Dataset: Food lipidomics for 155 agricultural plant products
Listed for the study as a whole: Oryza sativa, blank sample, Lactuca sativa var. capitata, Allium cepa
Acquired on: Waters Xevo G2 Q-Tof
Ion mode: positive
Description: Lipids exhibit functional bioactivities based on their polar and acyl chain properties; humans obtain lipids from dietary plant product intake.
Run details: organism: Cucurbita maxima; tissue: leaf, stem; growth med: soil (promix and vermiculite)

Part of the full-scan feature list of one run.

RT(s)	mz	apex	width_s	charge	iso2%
254	322.768	6.7e2	11	-	-
256	689.504	1.3e3	8	-	-
256	986.684	1.3e3	8	-	-
256	834.595	8.7e2	6	-	-
256	967.565	4.2e2	15	-	-
258	1536.128	1.6e3	10	-	-
258	1502.099	8.5e2	19	-	-
258	190.957	7.0e2	21	-	-
258	773.520	6.4e2	15	-	-
258	793.580	4.9e2	19	-	-
258	712.489	3.5e2	17	-	-
260	712.499	8.5e2	13	-	-
260	170.128	5.4e2	17	-	-
262	337.273	1.3e3	17	-	-
262	784.729	1.3e3	13	-	-
262	827.609	1.1e3	17	-	-
264	814.583	7.1e2	25	-	-
267	965.579	1.3e3	17	-	-
267	495.436	8.7e2	9	-	-
269	921.511	1.4e3	9	-	-
271	710.479	5.2e2	13	-	-
271	602.518	4.7e2	19	-	-
273	335.257	1.5e3	10	-	-
273	760.432	7.0e2	10	-	-
273	690.495	5.0e2	14	-	-
273	716.540	4.1e2	18	-	-
275	809.579	6.9e2	20	-	-
275	818.639	5.7e2	13	-	-
275	167.035	5.3e2	15	-	-
275	963.596	4.9e2	11	-	-
275	826.581	3.9e2	11	-	-
277	445.362	8.3e2	12	-	-
277	607.514	7.5e2	18	-	-
278	844.644	1.5e3	7	1	-
278	786.501	1.5e3	10	-	-
278	619.463	8.8e2	12	-	-
278	968.545	5.4e2	12	-	-
278	842.645	3.8e2	10	-	-
278	995.623	3.5e2	8	-	-
279	905.546	1.2e3	14	-	-
